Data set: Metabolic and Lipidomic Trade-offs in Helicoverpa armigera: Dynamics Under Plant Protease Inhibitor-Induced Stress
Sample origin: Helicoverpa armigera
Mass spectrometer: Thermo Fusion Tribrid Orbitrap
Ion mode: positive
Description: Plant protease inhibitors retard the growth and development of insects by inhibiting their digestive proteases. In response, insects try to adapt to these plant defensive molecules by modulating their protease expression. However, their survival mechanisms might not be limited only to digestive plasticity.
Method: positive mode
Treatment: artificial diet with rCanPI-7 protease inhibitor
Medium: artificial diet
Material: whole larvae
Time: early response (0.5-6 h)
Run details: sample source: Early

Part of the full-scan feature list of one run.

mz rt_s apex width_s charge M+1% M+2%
267.178 43 1.8e5 9 - - -
311.204 43 1.6e5 9 - - -
570.337 43 1.3e5 11 1 33 -
606.277 43 1.3e5 16 1 34 -
592.207 43 1.0e5 9 - - -
366.210 43 9.3e4 11 - - -
359.144 43 8.7e4 13 - - -
417.329 43 8.1e4 11 - - -
481.276 43 7.8e4 13 - - -
260.195 43 7.8e4 13 - - -
306.262 43 7.5e4 7 - - -
284.205 43 6.9e4 9 - - -
608.293 43 6.7e4 7 - - -
301.103 43 6.5e4 7 - - -
307.173 43 6.2e4 7 - - -
399.319 43 6.1e4 7 - - -
604.261 43 5.5e4 7 - - -
681.374 43 5.4e4 7 - - -
329.108 43 5.3e4 7 - - -
283.092 43 5.2e4 9 - - -
576.335 43 5.1e4 9 - - -
362.251 43 4.8e4 16 - - -
383.180 45 5.2e5 13 1 21 -
516.296 45 4.2e5 9 1 29 -
554.251 45 2.2e5 9 1 29 -
345.129 45 2.2e5 9 - - -
371.144 45 2.1e5 9 - - -
498.285 45 1.6e5 9 1 34 -
466.288 45 1.5e5 9 - - -
459.304 45 1.3e5 18 1 32 -
337.139 45 1.1e5 11 - - -
566.305 45 1.1e5 11 - - -
329.134 45 1.1e5 9 - - -
351.200 45 1.0e5 11 - - -
357.129 45 9.3e4 11 - - -
363.078 45 8.9e4 7 - - -
647.389 45 8.7e4 9 - - -
568.308 45 8.5e4 7 - - -
403.170 45 7.5e4 11 - - -
369.129 45 7.5e4 7 - - -
